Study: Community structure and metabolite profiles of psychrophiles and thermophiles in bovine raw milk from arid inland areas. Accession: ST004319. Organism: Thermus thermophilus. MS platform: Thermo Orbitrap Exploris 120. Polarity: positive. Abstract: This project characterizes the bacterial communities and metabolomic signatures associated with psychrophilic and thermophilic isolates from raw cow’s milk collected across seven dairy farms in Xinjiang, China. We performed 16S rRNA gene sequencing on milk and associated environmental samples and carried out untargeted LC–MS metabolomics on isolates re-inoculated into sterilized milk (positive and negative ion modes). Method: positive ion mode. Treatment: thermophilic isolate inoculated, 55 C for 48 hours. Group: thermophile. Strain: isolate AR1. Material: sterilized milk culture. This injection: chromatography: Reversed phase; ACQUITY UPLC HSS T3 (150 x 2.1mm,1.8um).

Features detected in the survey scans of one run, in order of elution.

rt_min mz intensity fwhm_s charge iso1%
4.52 544.1033 4.8e4 2 - -
4.52 469.2948 3.8e4 2 - -
4.52 458.2761 3.7e4 3 - -
4.53 243.1572 8.7e4 5 - -
4.53 257.1366 3.8e4 6 - -
4.54 901.6003 4.9e4 6 - -
4.54 447.3325 1.3e5 2 2 51
4.54 265.1891 5.2e4 2 - -
4.54 244.2276 4.9e4 4 - -
4.55 243.2071 5.5e4 2 - -
4.56 331.2099 9.1e4 4 1 17
4.56 562.3723 2.6e5 4 1 34
4.56 309.2278 1.1e5 4 1 18
4.56 901.7110 7.0e4 2 - -
4.58 540.0298 5.4e4 21 - -
4.58 668.9546 4.5e4 24 - -
4.58 529.3495 4.2e4 4 1 37
4.59 724.9672 7.3e4 26 - -
4.59 226.1595 5.1e4 11 - -
4.59 112.0181 2.8e5 41 - -
4.59 205.0604 4.4e4 3 - -
4.60 183.0784 3.4e5 3 1 7
4.60 155.0471 5.4e4 3 - -
4.60 220.1312 1.3e5 3 - -
4.60 198.1493 9.5e4 3 - -
4.61 182.1543 8.4e4 4 - -
4.61 246.1280 5.0e4 8 - -
4.62 540.3644 5.9e4 15 - -
4.62 244.1912 4.6e4 3 - -
4.62 902.1581 3.9e4 9 - -
4.62 301.1416 4.1e4 25 - -
4.64 292.2026 9.8e4 2 - -
4.64 233.0788 8.3e4 2 - -
4.64 314.1847 4.8e4 2 - -
4.64 405.2743 4.1e4 3 - -
4.65 811.8412 4.0e4 2 - -
4.65 243.1571 2.0e5 2 1 13
4.65 263.1864 5.4e4 3 - -
4.65 168.0294 4.3e4 2 - -
4.66 196.0607 2.7e5 2 1 10
4.66 219.1747 2.1e5 2 1 18
4.66 285.1679 5.2e4 4 - -
4.67 811.7411 5.3e4 2 - -
4.67 809.5406 4.1e4 30 - -
4.67 290.2695 9.6e4 2 1 15
4.68 238.1207 7.7e4 2 - -
4.68 221.1152 4.9e4 3 - -
4.69 236.1438 5.5e4 5 - -
4.69 347.4279 5.1e4 5 - -
4.69 256.1912 4.3e4 4 - -
4.70 383.1457 6.4e4 3 - -
4.70 423.1383 8.6e4 3 1 22
4.70 509.2907 8.2e4 2 1 34
4.70 576.3887 3.3e5 2 1 34
4.70 393.6618 6.9e4 3 2 70
4.71 713.3516 2.9e5 2 1 43
4.71 178.1230 2.5e5 2 1 15
4.71 433.2743 1.4e5 2 1 35
4.71 385.6757 4.8e4 2 2 45
4.71 791.2950 4.6e4 2 1 48
4.71 297.0585 4.2e4 5 - -
4.71 299.1648 4.0e4 2 - -
4.71 293.1734 3.9e4 8 - -
4.71 212.1649 3.1e5 3 1 15
4.71 373.1484 1.5e5 3 2 49
4.71 230.1755 1.5e5 3 - -
4.71 242.1757 1.0e5 2 - -
4.71 252.1577 9.4e4 3 - -
4.71 286.2382 7.0e4 2 2 21
4.71 401.1587 6.7e4 3 1 25
4.71 135.0807 4.5e4 2 - -
4.71 325.1442 4.4e4 2 - -
4.71 598.3711 4.1e4 3 - -
4.71 708.3966 3.9e4 2 - -
4.71 295.1524 3.8e4 15 - -
4.72 264.1576 1.4e5 2 1 14
4.72 902.0464 5.3e4 3 - -
4.72 811.5406 3.8e4 6 - -
4.72 342.2644 3.8e4 2 - -
4.73 358.1480 1.2e5 2 - -
4.73 187.0651 6.8e4 7 - -
4.73 350.1659 4.4e4 2 - -
4.74 347.2308 9.9e4 3 1 23
4.74 325.2493 6.8e4 2 - -
4.75 340.2312 1.7e5 2 1 21
4.75 265.2015 5.1e4 5 - -
4.75 472.2915 3.7e5 2 1 29
4.75 202.2170 3.7e5 2 1 13
4.75 295.1732 1.0e5 2 - -
4.75 257.2228 7.7e4 2 - -
4.75 279.2048 7.3e4 3 - -
4.75 494.2737 3.9e4 2 - -
4.76 319.2274 4.4e4 3 - -
4.77 209.1541 5.3e4 4 - -
4.77 542.5082 7.3e4 3 - -
4.78 102.0340 3.1e5 42 - -
4.78 438.3223 7.2e4 3 1 33
4.78 306.2644 6.0e4 2 - -
4.78 262.2382 1.5e5 2 1 14
4.78 313.0902 4.4e4 2 - -
4.79 590.4038 7.7e4 3 1 40
4.79 200.1649 2.0e5 4 1 11
4.79 326.3061 1.1e5 2 1 23
4.80 251.7337 2.9e5 3 2 31
4.80 222.1469 2.7e5 4 1 13
4.80 216.1962 1.6e5 2 1 10
4.80 262.2172 8.0e4 2 1 23
4.80 238.1783 6.7e4 3 - -
4.80 334.2959 6.2e4 2 - -
4.80 376.2028 6.4e4 2 - -
4.81 306.2434 1.0e5 2 1 23
4.81 219.1747 6.8e4 3 - -
4.81 264.2327 5.7e4 2 - -
4.82 308.1711 6.4e4 2 - -
4.83 244.2276 1.0e5 3 - -
4.83 291.1445 7.6e4 2 - -
4.83 304.2852 4.6e4 2 - -
4.83 583.3782 5.1e4 5 2 67
4.83 561.3646 4.4e4 4 2 42
4.85 293.2117 1.0e5 3 1 17
4.85 275.2011 7.8e4 3 - -
4.85 351.2155 3.9e4 3 - -
4.85 193.1591 4.8e4 3 - -
4.85 211.1697 4.7e4 3 - -
4.85 303.0845 4.1e4 2 - -
4.86 360.2938 6.2e4 2 - -
4.86 270.2798 5.7e4 3 - -
4.86 542.8425 4.5e4 14 - -
4.86 546.1983 2.1e5 3 1 28
4.86 551.1536 1.3e5 2 1 31
4.86 247.1547 1.2e5 3 - -
4.86 267.0869 1.1e5 2 1 14
4.86 105.0337 4.4e4 3 - -
4.86 213.1098 4.0e4 8 - -
4.87 329.1691 1.6e5 2 1 28
4.87 125.0963 1.1e5 3 - -
4.87 113.0599 9.6e4 3 - -
4.87 274.2383 5.8e4 2 - -
4.89 234.1470 6.8e4 3 - -
4.89 228.2326 4.9e4 4 - -
4.89 178.0997 3.7e4 2 - -
4.90 315.1785 5.3e4 4 - -
4.91 159.1171 4.6e4 3 - -
4.91 270.2434 4.4e4 3 - -
4.92 273.0763 1.8e5 2 1 15
4.93 437.1539 2.8e5 3 1 18
4.93 397.1613 1.9e5 3 1 20
4.93 380.2626 2.3e5 2 1 25
4.93 186.1855 4.8e4 3 - -
4.93 237.1473 4.5e4 7 - -
4.93 527.3012 3.8e4 2 - -
4.94 377.8196 1.4e5 3 2 49
4.94 252.2154 4.6e4 2 - -
4.94 198.1856 1.6e5 2 1 11
4.94 180.1751 1.3e5 3 - -
4.94 245.1753 5.7e4 3 - -
4.94 208.1699 5.5e4 2 - -
4.94 339.1371 4.0e4 2 - -
4.95 288.2540 4.6e4 3 - -
4.95 181.1591 4.3e4 3 - -
4.95 634.4107 4.3e4 3 - -
4.95 590.3836 4.0e4 4 2 60
4.96 542.3408 3.9e4 13 - -
4.97 345.1164 5.4e4 3 - -
4.97 304.2852 5.5e4 3 - -
4.98 277.2168 6.5e4 3 - -
4.98 301.0711 5.1e4 2 - -
4.98 385.1683 4.2e4 3 - -
4.98 179.0418 3.9e4 2 - -
4.98 295.2273 1.5e5 3 1 18
4.98 651.0086 6.9e4 7 - -
4.98 353.2309 5.2e4 3 - -
4.98 195.1383 5.2e4 3 - -
4.99 651.2094 4.0e4 5 - -
4.99 339.1573 9.1e4 3 1 24
5.00 423.1386 3.9e4 3 - -
5.00 353.1461 8.9e4 3 1 34
5.01 109.1014 6.6e4 3 - -
5.01 650.8080 5.4e4 21 - -
5.01 144.1386 1.1e5 2 - -
5.01 338.1946 4.3e4 2 - -
5.02 207.1421 1.1e5 2 - -
5.02 361.3069 9.9e4 2 1 27
5.02 405.3331 5.3e4 2 - -
5.03 266.2483 4.7e4 2 - -
5.04 230.2118 1.2e5 2 - -
5.04 228.2690 6.7e4 2 - -
5.04 232.1911 6.3e4 3 - -
5.04 129.0701 5.0e4 4 - -
5.05 252.1940 4.3e4 2 - -
5.06 406.3533 1.8e5 3 1 24
5.06 301.1991 8.1e4 4 - -
5.06 542.3407 4.7e4 10 - -
5.06 478.3539 4.9e4 3 - -
5.06 359.2550 4.4e4 5 - -
5.06 279.2170 4.0e4 4 - -
5.07 450.3797 9.6e4 2 1 22
5.07 381.2371 5.2e4 5 - -
5.08 216.1598 8.7e4 3 - -
5.08 238.1418 8.4e4 3 - -
